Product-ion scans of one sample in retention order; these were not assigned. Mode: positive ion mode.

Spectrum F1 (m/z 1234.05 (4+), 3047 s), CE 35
          M/Z    norm. int.
      1033.66             7
      1070.14            10
      1120.90            13
      1124.92            38
      1125.77             6
      1157.07             4
      1160.89             6
      1161.52            89
      1162.23             3
      1164.15             6
      1170.61             3
      1195.67             3
      1197.91             7
      1201.69             9
      1202.41             8
      1214.22             3
      1215.83             6
      1216.67             4
      1217.58             6
      1250.75             7
      1323.32             3
      1324.14             5
      1372.05             8
      1372.79            17
      1377.90            21
      1378.65             4
      1426.53           100
      1499.51             5
      1548.29             8

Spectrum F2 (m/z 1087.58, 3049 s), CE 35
          M/Z    norm. int.
       368.08             6
       393.29             4
       480.88             4
       481.51             8
       560.23             5
       582.39             5
       710.15            11
       727.25             9
       728.39           100
       756.79             4
       812.43             5
       823.18             5
       840.48            19
       843.69             5
       921.39             5
       923.59             5
       941.18             4
       950.79             4
       954.89             4
       958.30             6
       969.22             5
       972.06             4
       973.03             8
       993.16             4
      1027.84             7
      1028.88             4
      1035.19             4
      1040.79             7
      1041.78             4
      1050.80            10
      1059.41             5
      1060.31             7
      1067.27             4
      1068.82            21
      1069.62            28
      1070.65            18

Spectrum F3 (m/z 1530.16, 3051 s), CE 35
          M/Z    norm. int.
       457.09            12
       514.29            10
       678.71            18
       714.91            12
       818.99            10
       848.54            12
       885.77            22
      1003.84            12
      1009.31            16
      1024.96            14
      1126.55            12
      1130.69            11
      1137.72            20
      1140.55            20
      1161.45            16
      1173.66            15
      1245.74            32
      1271.67            16
      1329.52            14
      1371.65            22
      1384.02            69
      1389.11            10
      1415.79            22
      1428.47            10
      1431.49            73
      1432.56            26
      1456.84            19
      1457.56            55
      1465.96            12
      1478.40            51
      1481.48            15
      1484.86            28
      1490.60            12
      1502.26            26
      1511.70            48
      1513.51           100

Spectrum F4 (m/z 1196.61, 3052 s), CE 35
          M/Z    norm. int.
       452.33             8
       519.13             4
       675.48             4
       676.69             5
       709.90             5
       710.50           100
       807.54             3
       825.67             5
       839.86             4
      1004.72             4
      1061.00             3
      1082.12             4
      1121.71             6
      1128.63             5
      1131.78             5
      1134.04             6
      1134.75             5
      1150.80             4
      1152.34             3
      1160.40             7
      1161.57             6
      1162.89             7
      1166.63             5
      1175.90             4
      1177.83            13
      1178.66            67
      1179.69            66
      1181.86             6

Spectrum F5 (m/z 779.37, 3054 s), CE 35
          M/Z    norm. int.
       437.24            11
       480.23            24
       514.25             6
       534.18             9
       551.31            26
       568.38             6
       591.26            11
       601.42             8
       636.41             8
       642.73            10
       646.50             9
       647.40            14
       648.45             9
       664.42            36
       665.13            25
       666.41            36
       684.92             6
       694.50             7
       707.29             7
       714.44             9
       719.60            18
       732.66             8
       733.37             9
       734.26            13
       735.11            24
       742.81            37
       743.90             9
       744.51            15
       751.30            31
       758.50            13
       759.52             9
       760.70            59
       761.39            84
       762.48           100
       769.48             9
       779.64             6

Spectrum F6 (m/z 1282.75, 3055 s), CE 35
          M/Z    norm. int.
       907.51             7
       998.67             7
      1083.06             7
      1109.81            10
      1125.12            17
      1132.62            16
      1135.01            10
      1159.73             6
      1165.25            20
      1166.45            16
      1169.09            23
      1172.83            41
      1182.70             7
      1193.63            14
      1200.25            21
      1202.28            93
      1203.29            18
      1204.46             8
      1208.83            48
      1209.44           100
      1212.98             7
      1223.02             9
      1240.98             7
      1241.82             7
      1245.42            15
      1246.71            19
      1250.59             7
      1254.31            11
      1256.24             7
      1258.37            15
      1259.45            15
      1260.09            18
      1261.16            10
      1263.85            31
      1264.67            13

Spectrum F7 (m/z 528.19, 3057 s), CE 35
          M/Z    norm. int.
       167.73             4
       204.10            25
       360.26            14
       365.10             5
       366.06            39
       381.49             5
       413.97            15
       415.29             5
       427.24             4
       433.33             6
       434.04            13
       434.91            10
       439.78             5
       441.30             5
       456.12             8
       464.13             4
       467.50             5
       468.57             5
       469.22             6
       481.38             6
       482.15             8
       483.27             9
       484.12            17
       485.27             7
       487.00            10
       491.31             9
       492.06            18
       492.96             5
       499.31            10
       500.08            10
       507.23             7
       508.06            13
       509.26            41
       510.05           100
       511.11            38
       528.26             4

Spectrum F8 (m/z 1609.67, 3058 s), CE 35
          M/Z    norm. int.
       649.30            12
       774.35             7
      1054.68            11
      1055.95             7
      1201.59            20
      1251.35            19
      1252.46            15
      1337.98             7
      1363.78            17
      1386.21            12
      1391.52            43
      1397.42            12
      1440.67            11
      1457.66            32
      1464.16            80
      1465.98             7
      1473.52            19
      1482.41            24
      1520.10            11
      1521.53            23
      1530.16            13
      1537.36            88
      1547.75            30
      1549.71            10
      1551.72            14
      1556.69            11
      1561.52            31
      1565.39             7
      1573.91            27
      1583.35            14
      1586.02             7
      1588.72            19
      1591.45           100
      1592.30             6
      1593.11             7
      1598.09             9

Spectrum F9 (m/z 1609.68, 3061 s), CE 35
          M/Z    norm. int.
       708.86            36
       771.58            19
       839.78            15
       947.61            24
      1041.21            30
      1046.66            27
      1079.33            15
      1096.03            19
      1137.81            31
      1197.53            15
      1240.44            37
      1250.63            19
      1261.84            13
      1300.31            24
      1317.77            47
      1351.76            37
      1384.45            17
      1392.03            49
      1447.82            17
      1449.41            14
      1463.94            61
      1475.30            17
      1512.50            48
      1537.98            60
      1545.70            31
      1560.87            31
      1565.82            44
      1568.61            40
      1576.24            27
      1579.34            55
      1586.70            60
      1591.49           100
      1592.48            29
      1593.09            30

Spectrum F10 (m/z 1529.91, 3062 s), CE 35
          M/Z    norm. int.
       668.34            33
       707.25            18
       736.62            27
       919.38            28
       982.94            33
      1060.09            20
      1125.43            24
      1187.95            38
      1237.96            20
      1252.98            46
      1268.28            59
      1294.34            20
      1297.23            23
      1298.42            24
      1338.72            17
      1340.96            32
      1362.16            30
      1384.16            62
      1385.64            44
      1413.38            45
      1428.56            21
      1444.17            34
      1457.17            65
      1457.98            18
      1459.65            30
      1465.27           100
      1466.24            19
      1475.26            32
      1484.59            41
      1486.15            21
      1491.78            28
      1493.80            43
      1502.03            45
      1503.96            42
      1511.37            98
      1512.90            18

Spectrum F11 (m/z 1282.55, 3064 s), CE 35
          M/Z    norm. int.
      1110.94             8
      1161.36             6
      1166.25             5
      1168.79            14
      1172.59            12
      1173.41             8
      1180.04             5
      1199.48             4
      1201.76            12
      1202.60            29
      1205.07             8
      1209.29           100
      1210.39             9
      1211.56             8
      1220.04             7
      1229.07             6
      1245.82            17
      1247.18             8
      1251.37            26
      1252.35            13
      1254.95             6
      1262.14             7
      1264.58            12
      1265.64             6
      1266.52            10

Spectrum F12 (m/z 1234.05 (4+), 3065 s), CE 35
          M/Z    norm. int.
      1063.84             4
      1084.12             4
      1120.51             4
      1124.86            29
      1128.55             3
      1161.38           100
      1162.95             5
      1174.18             3
      1197.34             5
      1201.79            12
      1202.99             3
      1216.04             6
      1250.42             6
      1323.66             4
      1372.48            13
      1377.83            35
      1426.36            46
      1427.17             6

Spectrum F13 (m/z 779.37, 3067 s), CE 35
          M/Z    norm. int.
       437.43            11
       480.15            19
       533.46             9
       534.40            13
       550.17             8
       551.27            26
       591.90             7
       601.53             6
       642.31             6
       643.13            10
       646.44            11
       647.33            15
       648.29             9
       649.26             6
       658.12            13
       660.79             7
       664.45            43
       665.37            14
       666.37            43
       698.91             7
       707.51             8
       718.47            13
       719.35            14
       732.64            12
       733.60             9
       734.25            13
       734.99            19
       742.29            16
       742.97            22
       744.25            22
       751.35            54
       759.04            18
       760.13             7
       760.83           100
       761.60            94
       762.56            62

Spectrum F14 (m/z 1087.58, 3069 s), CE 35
          M/Z    norm. int.
       368.20             7
       453.29             5
       464.05             5
       471.40             6
       481.36            10
       560.56             4
       564.44             5
       582.31             4
       710.37             7
       727.40            17
       728.50           100
       795.41             4
       812.40             7
       839.91             6
       840.51            11
       843.45             4
       881.07             5
       896.66             6
       924.71             4
       941.60             7
       973.11            14
      1007.03             5
      1025.37             4
      1030.04             5
      1033.38            10
      1042.89            11
      1050.18             7
      1056.28             4
      1059.16             5
      1064.72             9
      1065.78             9
      1066.68            11
      1068.11            12
      1068.81            19
      1069.42            26
      1070.31            15

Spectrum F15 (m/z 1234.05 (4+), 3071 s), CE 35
          M/Z    norm. int.
      1029.14             6
      1033.78             4
      1069.84             7
      1120.03             3
      1120.88             8
      1124.70            37
      1129.05             4
      1134.24             3
      1152.37             5
      1161.30           100
      1162.51             6
      1163.55             3
      1164.24             4
      1187.49             4
      1189.07             3
      1189.85             4
      1201.72             6
      1211.62             4
      1215.87            20
      1216.77             6
      1220.51             4
      1221.70             5
      1250.50            11
      1323.46             5
      1372.29            15
      1377.54            17
      1426.38            66
      1595.97             3

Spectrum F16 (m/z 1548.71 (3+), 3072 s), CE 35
          M/Z    norm. int.
      1054.41            11
      1076.67             7
      1134.74             8
      1174.07            21
      1202.26            10
      1269.79            14
      1323.83            12
      1372.74            15
      1377.91            39
      1408.22             7
      1426.35            42
      1431.89            18
      1440.14             7
      1445.59            15
      1489.12            10
      1493.10            10
      1494.01            21
      1494.94             8
      1499.45           100
      1500.18            12
      1529.64             7
      1530.86            10
      1657.70             7
      1667.71             7
      1742.28            13
      1793.95            15
      1802.33            32
      1803.25            16
      1829.62             9
      1866.86            14
      1875.16            26
      1875.96            32
      1904.00             9
      1976.57             9
      1984.65            10
      1996.83             7

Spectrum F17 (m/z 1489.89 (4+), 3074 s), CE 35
          M/Z    norm. int.
       618.28            17
      1111.45            16
      1289.11            24
      1301.17            17
      1307.64            13
      1343.54           100
      1359.83            13
      1367.21            21
      1369.95            16
      1375.43            40
      1380.65            13
      1381.76            13
      1387.04            20
      1392.36            19
      1409.27            43
      1416.59            76
      1425.47            35
      1429.53            14
      1431.24            24
      1441.41            77
      1445.60            19
      1450.88            22
      1462.06            16
      1469.92            46
      1547.90            16
      1653.97            23
      1669.48            17
      1671.09            52
      1706.57            13
      1722.33            19
      1730.80            19
      1762.44            17
      1802.86            23
      1854.00            14
      1875.62            22
      1970.43            14

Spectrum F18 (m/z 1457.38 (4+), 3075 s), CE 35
          M/Z    norm. int.
       871.33             9
       880.52             8
       900.41             7
      1060.04             6
      1202.10             6
      1230.86            10
      1238.07            15
      1257.62             7
      1269.71            12
      1311.03             8
      1312.03             8
      1370.79             8
      1371.49            16
      1384.42           100
      1392.77             6
      1406.76            12
      1410.58             8
      1412.01             7
      1413.03            16
      1418.93             9
      1427.11             9
      1437.00            11
      1438.82            23
      1439.62            20
      1443.23            16
      1499.48             8
      1547.77             9
      1603.51             9
      1628.39            17
      1675.52            12
      1723.98            77
      1741.08             8
      1767.00            24
      1801.99             9
      1856.52             9
      1862.71             8

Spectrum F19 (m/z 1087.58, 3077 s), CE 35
          M/Z    norm. int.
       360.29             5
       368.29             6
       481.23            17
       489.30             5
       583.26             4
       599.30             8
       600.20             6
       684.66             4
       697.25             4
       710.57             8
       727.73            19
       728.57           100
       840.35            18
       843.54             5
       882.05             4
       941.49             4
       943.40             4
       959.16             6
       972.86             7
       973.80             5
       993.85             5
      1004.49             4
      1012.15             4
      1013.58             6
      1023.71             4
      1026.37             4
      1027.58             4
      1041.09             8
      1050.65             7
      1054.95             6
      1060.39             5
      1066.87             5
      1068.81            38
      1069.65            24
      1070.54             6
      1072.51             4

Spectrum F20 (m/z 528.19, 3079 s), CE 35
          M/Z    norm. int.
       168.03             5
       204.11            37
       360.05             9
       366.12            35
       392.42             5
       413.29            10
       414.27             7
       415.09             6
       427.46             6
       434.00            12
       435.05             6
       438.42             5
       443.05             5
       465.52             8
       467.44             9
       468.37             9
       469.36             6
       470.10             6
       481.57             9
       483.45            16
       484.15            10
       485.07             6
       486.82            10
       489.64             5
       491.58            12
       492.18            13
       495.74             7
       498.36             4
       499.63             8
       500.45            10
       505.78             5
       508.04             8
       509.20            36
       510.03           100
       511.08            14
       527.95             6

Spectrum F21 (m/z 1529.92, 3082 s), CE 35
          M/Z    norm. int.
       503.58            11
       599.54            10
       734.35             9
       751.52             6
       822.34             6
       870.85            18
       986.06            14
       992.73             8
       996.66             9
      1054.59             7
      1075.61            18
      1224.40             8
      1318.90             7
      1329.50            14
      1348.33            46
      1350.79             9
      1381.98            12
      1384.29           100
      1400.69             9
      1409.18            16
      1416.32             9
      1416.93             6
      1426.11            19
      1429.79            15
      1449.77             8
      1457.16            82
      1458.11            14
      1462.09             6
      1466.46            24
      1468.03             6
      1469.73            24
      1471.83             9
      1481.50            18
      1496.53            10
      1500.71            33
      1511.64            64

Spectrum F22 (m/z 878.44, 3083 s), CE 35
          M/Z    norm. int.
       551.27             9
       650.17             7
       651.36             9
       664.32             9
       692.63            10
       741.54            12
       746.58             6
       747.49             7
       749.37             5
       761.40            14
       763.46            19
       764.18            11
       765.24            49
       779.56            10
       797.74             5
       807.65             7
       816.20             6
       818.77            14
       820.11             6
       824.06             5
       830.09             6
       831.75            15
       832.88            21
       833.73            18
       834.60             5
       840.15             8
       841.74             9
       842.37            13
       843.57            13
       847.61             5
       849.37            11
       850.34            43
       857.69            12
       859.82            89
       860.65           100
       861.57            58

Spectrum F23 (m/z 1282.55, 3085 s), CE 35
          M/Z    norm. int.
       789.63             6
       847.79             7
       872.67             6
      1027.22             7
      1047.04             7
      1066.93             6
      1132.32            16
      1146.25             7
      1150.41             9
      1162.09             8
      1163.15             6
      1165.70             6
      1168.66            18
      1172.56            24
      1202.23            13
      1202.95            11
      1209.22           100
      1209.90            21
      1234.14            14
      1237.52             8
      1238.33            11
      1246.14            13
      1250.66             8
      1251.51            28
      1253.22             9
      1255.78            29
      1264.28            34
      1265.15            24

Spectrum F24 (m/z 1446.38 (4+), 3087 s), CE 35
          M/Z    norm. int.
      1202.17            25
      1209.19             8
      1234.66             9
      1250.60            23
      1257.11            17
      1259.63            23
      1263.74            11
      1293.14            57
      1300.22            91
      1324.25            10
      1368.46            10
      1372.83           100
      1377.52             8
      1410.24             9
      1414.11            14
      1415.57            12
      1416.81             8
      1427.81            24
      1488.36             9
      1495.87             9
      1547.98            13
      1553.09            17
      1556.80            10
      1557.67            11
      1562.60            13
      1590.30            10
      1602.08            58
      1611.40            58
      1612.26             9
      1692.12             9
      1699.21            13
      1708.38            21
      1732.98            11
      1802.47            10
      1803.39            19
      1823.68             9

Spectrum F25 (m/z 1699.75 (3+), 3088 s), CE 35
          M/Z    norm. int.
       507.59             4
       603.05             5
       787.53             5
       911.66             6
       966.69             5
      1168.89             5
      1171.32             4
      1173.81            21
      1190.99             7
      1199.16             5
      1271.42             5
      1393.18             6
      1423.53             4
      1424.71             6
      1426.46             8
      1439.45             5
      1445.44             6
      1455.98            13
      1468.59             4
      1554.34             7
      1579.12             6
      1595.96             6
      1602.08           100
      1626.05            21
      1627.19             4
      1647.16             8
      1654.67             9
      1655.69             5
      1668.49            12
      1669.12            15
      1671.83            23
      1678.46            19
      1679.79             4
      1681.01            16
      1682.85             6
      1874.99            16

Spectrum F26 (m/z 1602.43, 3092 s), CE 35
          M/Z    norm. int.
       472.13             6
      1003.14             7
      1170.34             8
      1202.92             8
      1270.53            12
      1276.44             9
      1301.18             5
      1348.24            13
      1360.63            16
      1366.14             6
      1378.29            32
      1384.40            10
      1385.20            12
      1414.51             7
      1427.09            45
      1432.39            24
      1457.57             7
      1480.84            20
      1494.27            11
      1494.98             7
      1504.48             8
      1507.70            13
      1528.41             7
      1529.78            37
      1536.76             8
      1547.86            21
      1548.68            33
      1550.11            10
      1553.93           100
      1554.62             6
      1564.52             9
      1566.37             6
      1581.63            10
      1584.33            18

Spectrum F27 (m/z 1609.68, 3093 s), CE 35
          M/Z    norm. int.
       565.34            11
       589.46            10
       610.47            13
       754.05            18
       870.81            15
       976.48            14
      1000.88            15
      1133.28            15
      1210.67            15
      1214.54            15
      1266.73            45
      1295.48            30
      1372.13            33
      1384.43            96
      1390.86            39
      1407.19            10
      1417.79            16
      1471.03            18
      1503.32            66
      1505.67            13
      1507.37            56
      1510.94            24
      1520.99            19
      1536.90            88
      1551.63            58
      1552.76            17
      1557.13           100
      1564.87            11
      1565.90            38
      1569.01            43
      1570.43            30
      1578.08            47
      1579.70            18
      1585.24            45
      1591.98            36
      1593.19            60

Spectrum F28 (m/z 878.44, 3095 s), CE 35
          M/Z    norm. int.
       536.26            10
       551.20             5
       650.44             9
       664.53            10
       666.25             7
       692.38             5
       741.62            12
       747.51             7
       748.57             7
       749.64            10
       761.41            18
       762.43             8
       763.90            19
       765.31            45
       779.50             8
       793.85             5
       803.69             6
       814.86             8
       818.26             8
       819.08            15
       820.37             5
       831.71            13
       832.82             8
       833.68            17
       834.73             6
       838.70             6
       839.68             5
       841.97            21
       842.79             7
       843.51            13
       849.34            10
       850.49            50
       857.91            13
       859.68            71
       860.54           100
       861.56           100

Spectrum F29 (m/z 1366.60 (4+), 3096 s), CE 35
          M/Z    norm. int.
      1201.84            22
      1250.62            14
      1252.81             6
      1256.18             9
      1256.80            12
      1269.63             5
      1288.73             3
      1289.64             4
      1292.49             3
      1293.23           100
      1294.38             9
      1295.53             4
      1329.65             4
      1347.39             7
      1426.37             7
      1494.73             4
      1499.69             6
      1547.70             4
      1548.41            27
      1553.42            22
      1554.34             5
      1601.92            54
      1602.64            42
      1603.36             4
      1699.42             5

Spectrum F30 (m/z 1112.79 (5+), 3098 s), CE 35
          M/Z    norm. int.
       932.53            24
       952.91            30
       958.66            24
       994.06            20
       997.94            25
      1042.20            28
      1045.71            23
      1053.31            34
      1065.02            31
      1065.95            22
      1068.00            23
      1071.74            19
      1075.73            25
      1083.79            27
      1092.00            30
      1094.09           100
      1095.04            44
      1096.24            19
      1138.58            18
      1167.30            21
      1171.64            27
      1191.84            21
      1195.84            41
      1201.77            37
      1202.82            18
      1220.70            36
      1224.86            61
      1245.52            27
      1251.86            31
      1253.44            27
      1266.15            26
      1301.34            18
      1326.23            23
      1334.71            26
      1343.96            52
      1380.46            33

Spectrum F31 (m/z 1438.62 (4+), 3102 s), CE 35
          M/Z    norm. int.
      1195.97             4
      1201.78            16
      1250.60            10
      1252.05             6
      1256.38             5
      1256.99             4
      1292.99           100
      1294.16             4
      1295.01             4
      1296.01             4
      1299.63             5
      1329.24             6
      1365.81            68
      1367.63             4
      1377.64             5
      1383.69             3
      1409.50             5
      1417.59             3
      1420.55            10
      1421.52             6
      1499.43             3
      1547.79            11
      1553.34            10
      1601.89            66
      1602.79            10
      1638.94             8
      1645.04             3
      1658.87             5
      1669.83             4
      1673.25             5
      1723.54            11
      1745.39             3

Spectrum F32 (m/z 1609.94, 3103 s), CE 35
          M/Z    norm. int.
       727.40             8
       779.27            15
      1008.22            11
      1129.03             9
      1176.16            16
      1177.46            39
      1232.79             8
      1300.26            12
      1345.64             8
      1353.79            10
      1354.76            15
      1366.84            11
      1429.48            19
      1453.82            15
      1457.03            22
      1464.15           100
      1495.40             8
      1501.82            14
      1510.33            10
      1519.78            15
      1528.96            27
      1529.73            32
      1536.90            57
      1538.37            16
      1545.47            21
      1552.08            19
      1555.22             9
      1556.31            13
      1557.88            11
      1560.88            17
      1569.12            21
      1580.21            15
      1581.70            13
      1590.38             9
      1591.71            28
      1593.00             9

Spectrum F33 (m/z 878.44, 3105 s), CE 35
          M/Z    norm. int.
       551.22            10
       579.33             5
       650.43             7
       664.34            13
       666.30             5
       674.30             5
       692.55             6
       732.24             5
       741.45            11
       742.22             5
       743.69             7
       746.54             5
       747.22             6
       748.36             9
       752.35             5
       757.25             5
       761.26            12
       763.29            11
       764.17            20
       765.47            56
       779.44             9
       789.41             6
       791.27             5
       818.67            14
       831.61            14
       832.34             6
       833.51            29
       834.41             8
       842.02            21
       843.60            16
       849.71            29
       850.45            42
       857.77            17
       859.63            72
       860.53           100
       861.54            83

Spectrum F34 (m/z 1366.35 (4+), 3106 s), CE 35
          M/Z    norm. int.
       427.17             7
      1124.77            13
      1128.71             5
      1130.69             4
      1137.88             4
      1164.79             8
      1250.37            14
      1251.83             7
      1252.73            21
      1256.78            14
      1261.69             7
      1288.75             5
      1293.06           100
      1311.30             5
      1321.32             6
      1329.22            18
      1331.00             4
      1335.04             5
      1339.65             6
      1347.81            28
      1348.79             6
      1402.51             5
      1469.25             5
      1480.11            10
      1500.12             6
      1547.82            38
      1548.51            10
      1553.64            27
      1601.96            84
      1602.73            12
      1604.08             4
      1669.77             9
      1695.55             5
      1698.60             6
      1723.78            12
      1875.34             5

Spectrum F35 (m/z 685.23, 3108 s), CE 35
          M/Z    norm. int.
       302.06             4
       366.24            17
       394.32             4
       432.24             5
       549.05            15
       550.13             4
       553.54             4
       555.21             4
       557.00             6
       557.74             5
       569.97             4
       571.00            17
       572.08             4
       581.21             4
       591.07            24
       592.08             7
       597.18             5
       612.99             6
       613.86             4
       617.17             5
       620.98             5
       623.31             5
       625.21             6
       625.96             5
       627.45             4
       639.07             8
       640.21             9
       641.27            17
       643.98             7
       646.89            10
       649.02            25
       656.80             8
       665.10            25
       666.42            45
       667.10           100
       668.22            15

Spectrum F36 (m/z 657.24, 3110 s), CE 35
          M/Z    norm. int.
       204.02            39
       274.16            24
       292.03            18
       366.16           100
       521.09             4
       543.10             9
       562.79             4
       563.63             4
       597.67             6
       610.84             5
       612.90             5
       620.95            10
       637.26             7
       638.42            16
       639.07            37
       639.92             5

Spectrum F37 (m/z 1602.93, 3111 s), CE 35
          M/Z    norm. int.
       784.24            11
      1202.06            27
      1224.77            20
      1250.53            15
      1304.84            13
      1316.76            12
      1330.06            32
      1347.74            12
      1361.06            15
      1372.55            10
      1425.93             9
      1426.88            17
      1430.77            12
      1431.80            53
      1432.59            20
      1456.79            23
      1480.35            31
      1481.12            29
      1486.51            36
      1499.90            30
      1503.31            15
      1532.41            17
      1538.82            11
      1541.65            13
      1548.26            77
      1549.16            29
      1549.89            22
      1550.49            13
      1553.69             9
      1554.29           100
      1558.83            23
      1584.91            22
      1585.99            10

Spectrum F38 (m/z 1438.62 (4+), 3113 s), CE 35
          M/Z    norm. int.
      1181.03             4
      1201.89            12
      1250.89             9
      1252.70             4
      1256.71            13
      1293.18           100
      1294.38             4
      1295.46             5
      1297.08             3
      1318.29            10
      1341.57             4
      1365.97            66
      1394.61             6
      1416.24             4
      1420.65             4
      1499.26             8
      1548.17            19
      1549.52             4
      1553.65             4
      1590.09             5
      1602.25            66
      1603.36             8
      1645.03             4
      1669.82             3
      1678.72             6
      1693.45             6
      1698.72             3
      1699.47             4
      1715.85             4
      1723.83             5
      1820.86             3

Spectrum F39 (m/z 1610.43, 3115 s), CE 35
          M/Z    norm. int.
       629.05            17
       692.56            14
       807.40            14
       937.53            11
      1057.90            25
      1103.28            18
      1178.96            12
      1202.86            25
      1230.64            21
      1237.75            13
      1260.00            37
      1303.58            17
      1321.56            11
      1349.99            11
      1365.46            12
      1383.75            11
      1386.09            30
      1392.01            17
      1464.04            23
      1465.28            23
      1478.96            31
      1481.42            14
      1495.69            21
      1500.75            10
      1503.19            60
      1527.86            12
      1530.05            66
      1536.77            42
      1537.50            11
      1545.77           100
      1554.32            14
      1555.65            61
      1556.75            12
      1581.50            13
      1582.62            13
      1591.70            43

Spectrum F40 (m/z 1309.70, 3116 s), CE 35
          M/Z    norm. int.
       675.41             9
       676.63            10
       710.42           100
       773.51            10
       806.78            10
       825.56            15
       971.44             9
       984.61             9
      1017.43             9
      1114.66             9
      1115.56             9
      1122.62            14
      1135.61            12
      1139.68            12
      1173.52            12
      1194.87            32
      1195.74            15
      1228.95            13
      1236.06            32
      1236.72             9
      1241.64            10
      1250.00             8
      1257.89            13
      1259.93            12
      1268.10            13
      1271.89            28
      1272.62            10
      1274.05            15
      1276.50            19
      1277.41            10
      1282.21             8
      1287.67             8
      1291.00            45
      1291.83            63
      1292.65            48
      1294.47            12

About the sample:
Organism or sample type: Homo sapiens
Acquired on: Thermo LTQ XL
Study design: In-gel proteomic characterization of pooled exercise-induced sweat to deepen coverage of the sweat protein content. Pooled sweat was separated on two SDS-PAGE gels with different loading (peptide-based vs protein-based), and gel slices were analysed.
Preparation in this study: Sweat pooled, frozen, lyophilized; SDS-PAGE in 2 gels (175 ug peptides or 2 ug protein), slices excised, in-gel digested, reversed-phase nanoLC-MS/MS (Easy-Spray PepMap) on LTQ XL.
Method: gel loaded with 175ug_Peptide
Fraction: gel slice 3
Material: sweat
Treatment: exercise on treadmill
Data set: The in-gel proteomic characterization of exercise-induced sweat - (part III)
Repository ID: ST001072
